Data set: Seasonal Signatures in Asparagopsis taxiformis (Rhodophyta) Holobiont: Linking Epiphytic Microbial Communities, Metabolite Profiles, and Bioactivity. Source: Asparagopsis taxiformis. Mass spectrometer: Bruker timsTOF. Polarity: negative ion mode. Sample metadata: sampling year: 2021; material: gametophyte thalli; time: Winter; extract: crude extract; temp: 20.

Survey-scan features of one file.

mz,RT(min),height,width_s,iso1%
205.1599,8.28,1.6e5,6,16
311.2594,8.30,6.9e3,8,-
583.5130,8.30,6.5e3,8,39
449.3301,8.32,8.3e3,6,31
438.8193,8.44,1.1e4,6,-
436.8214,8.44,7.4e3,6,-
475.3465,8.44,6.8e3,6,-
303.2334,8.46,1.6e5,7,22
465.3140,8.46,6.3e4,12,29
281.2490,8.46,1.2e4,14,22
431.6887,8.46,7.5e3,5,-
241.2175,8.50,2.9e5,7,16
463.2888,8.50,1.9e4,5,30
477.3045,8.53,2.7e4,7,35
415.0909,8.53,6.7e3,7,-
353.3063,8.55,2.5e4,7,23
624.9644,8.55,1.3e4,10,24
279.2332,8.57,1.9e5,6,20
649.3805,8.57,6.1e3,6,-
329.2491,8.67,1.2e4,7,26
477.3043,8.69,7.7e4,7,34
484.3059,8.69,1.1e4,6,-
786.8372,8.69,7.6e3,7,-
788.8342,8.69,6.6e3,8,-
465.3057,8.71,7.4e4,6,34
305.1979,8.74,4.3e4,39,23
855.4930,8.74,1.8e4,26,50
853.4778,8.74,6.4e3,6,54
412.3431,8.76,1.2e4,6,-
549.3834,8.76,9.9e3,6,-
781.4665,8.76,6.2e3,19,45
351.2908,8.79,1.1e4,7,27
352.3226,8.79,1.1e4,6,-
267.2334,8.81,4.6e4,11,19
534.3032,8.81,7.4e3,6,-
355.0572,8.81,7.3e3,9,-
479.3203,8.86,5.0e4,6,34
305.2491,8.88,9.8e4,7,24
701.4118,8.91,6.6e3,13,45
491.3204,8.93,4.1e4,7,33
785.4515,8.96,6.5e4,7,48
418.9517,8.96,1.4e4,5,-
420.9498,8.96,1.3e4,7,-
255.2333,8.99,1.3e7,7,17
585.5287,8.99,8.8e4,9,41
549.3835,8.99,4.5e4,7,34
255.4698,8.99,2.1e4,5,-
743.4586,8.99,1.6e4,5,-
561.4380,8.99,1.4e4,9,40
255.5105,8.99,1.3e4,5,-
590.4461,8.99,1.2e4,9,-
729.6261,8.99,1.2e4,11,58
323.2209,8.99,1.2e4,9,-
255.6115,8.99,1.0e4,5,-
255.6733,8.99,9.9e3,5,-
255.6537,8.99,8.9e3,5,-
663.5056,8.99,8.9e3,9,44
255.9372,8.99,8.1e3,5,-
676.2698,8.99,7.0e3,31,34
886.4995,8.99,6.7e3,7,-
896.5424,8.99,6.4e3,7,43
761.4518,9.02,1.3e4,7,40
715.4278,9.02,7.4e3,11,44
493.3357,9.05,9.0e4,7,35
329.2886,9.05,4.9e4,63,25
690.2836,9.05,1.9e4,39,30
658.2781,9.05,6.0e3,18,29
811.4668,9.08,1.8e4,11,45
588.4310,9.11,7.5e3,9,-
407.2656,9.14,7.1e4,65,-
443.2422,9.14,1.2e4,55,29
331.2645,9.14,1.1e4,7,30
186.9263,9.14,6.0e3,9,-
281.2490,9.17,2.6e6,9,20
126.9050,9.17,9.7e5,34,-
563.3991,9.17,8.6e4,9,34
172.9106,9.17,5.4e4,13,-
611.5442,9.17,4.3e4,9,47
787.4671,9.17,2.2e4,11,43
604.4624,9.17,1.8e4,6,42
621.0144,9.17,1.0e4,9,-
331.0568,9.17,9.2e3,7,-
983.4048,9.17,7.9e3,18,53
755.6410,9.17,6.6e3,7,59
604.4257,9.20,1.9e4,6,44
869.5089,9.20,1.9e4,11,59
737.4517,9.24,1.9e5,7,41
575.3991,9.24,6.0e4,7,33
295.2646,9.24,1.5e4,9,22
467.2869,9.27,2.1e4,63,-
695.3124,9.27,1.5e4,6,-
680.3180,9.27,6.9e3,26,40
763.4661,9.30,1.1e5,8,45
686.3085,9.30,9.0e4,28,31
700.3242,9.30,4.2e4,26,35
616.4253,9.30,8.8e3,8,37
795.4822,9.30,7.7e3,11,42
288.7786,9.33,5.6e4,13,-
813.4823,9.33,3.0e4,9,47
782.8868,9.33,2.9e4,9,21
